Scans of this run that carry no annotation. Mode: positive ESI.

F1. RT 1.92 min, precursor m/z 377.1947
377.1948 (999)  169.0719 (106)
91.8884 (101)  70.0654 (97)
122.0715 (73)  285.7028 (71)
293.2701 (69)  303.1280 (63)
62.9070 (54)  246.9592 (54)
84.0811 (53)  53.0326 (49)

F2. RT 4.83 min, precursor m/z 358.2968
279.2320 (999)  121.1013 (972)
81.0700 (961)  95.0856 (689)
297.2432 (637)  107.0856 (632)
119.0857 (622)  135.1172 (611)
83.0855 (577)  59.0496 (559)
247.0918 (525)  67.0546 (451)
147.1168 (442)  150.1364 (439)
109.1012 (433)  133.1014 (396)
323.2581 (388)  261.2205 (386)
163.1485 (376)  284.1691 (373)
93.0699 (345)  175.1474 (336)
141.0911 (323)  146.1280 (320)
308.8389 (313)  99.9409 (310)
105.9168 (306)  91.8878 (301)

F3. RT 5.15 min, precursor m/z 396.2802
396.2804 (999)  59.0495 (72)
143.0706 (58)  373.2271 (55)
379.3125 (49)  95.0855 (47)
119.0858 (43)  87.0442 (41)
101.0598 (40)  99.0441 (38)
355.2140 (38)  155.0703 (38)
121.1015 (37)  167.0703 (37)
135.0809 (32)  85.0285 (32)
156.9844 (31)  118.0499 (31)
138.9338 (30)  71.0858 (30)
79.0544 (29)  279.7704 (29)
317.2493 (29)  81.0336 (28)
161.1326 (28)  109.1013 (28)
375.9075 (28)  109.0652 (28)

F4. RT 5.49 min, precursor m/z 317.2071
317.2071 (999)  95.0855 (141)
97.0649 (116)  109.1013 (85)
90.9766 (79)  101.0597 (74)
133.1015 (73)  99.0443 (72)
83.0856 (71)  111.1168 (68)
69.0701 (67)  113.0598 (65)
123.1170 (63)  271.7180 (63)
175.1129 (62)  169.0860 (61)
81.0701 (59)  123.0810 (59)
121.0650 (58)  273.1883 (58)
97.1012 (55)  168.0287 (55)
72.9055 (54)  85.9968 (52)
50.9649 (48)

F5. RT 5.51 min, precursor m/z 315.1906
315.1906 (999)  90.9767 (94)
64.9779 (82)  123.1170 (81)
95.0855 (78)  69.0702 (71)
135.1174 (60)  81.0700 (57)
91.8898 (54)  67.0546 (54)
97.1011 (42)  87.0443 (42)
235.2059 (40)  137.0964 (38)
91.8825 (36)  246.8983 (35)
83.0858 (34)  109.0295 (33)
150.9192 (32)  57.0704 (32)
60.0866 (30)  63.0277 (28)

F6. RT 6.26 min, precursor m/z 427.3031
427.3027 (999)  165.0911 (108)
229.8441 (81)  145.1337 (81)
176.0193 (79)  409.4320 (75)
369.1469 (72)  115.1085 (67)
91.8887 (66)  371.1600 (66)
296.2303 (62)  57.0648 (56)
56.9078 (53)

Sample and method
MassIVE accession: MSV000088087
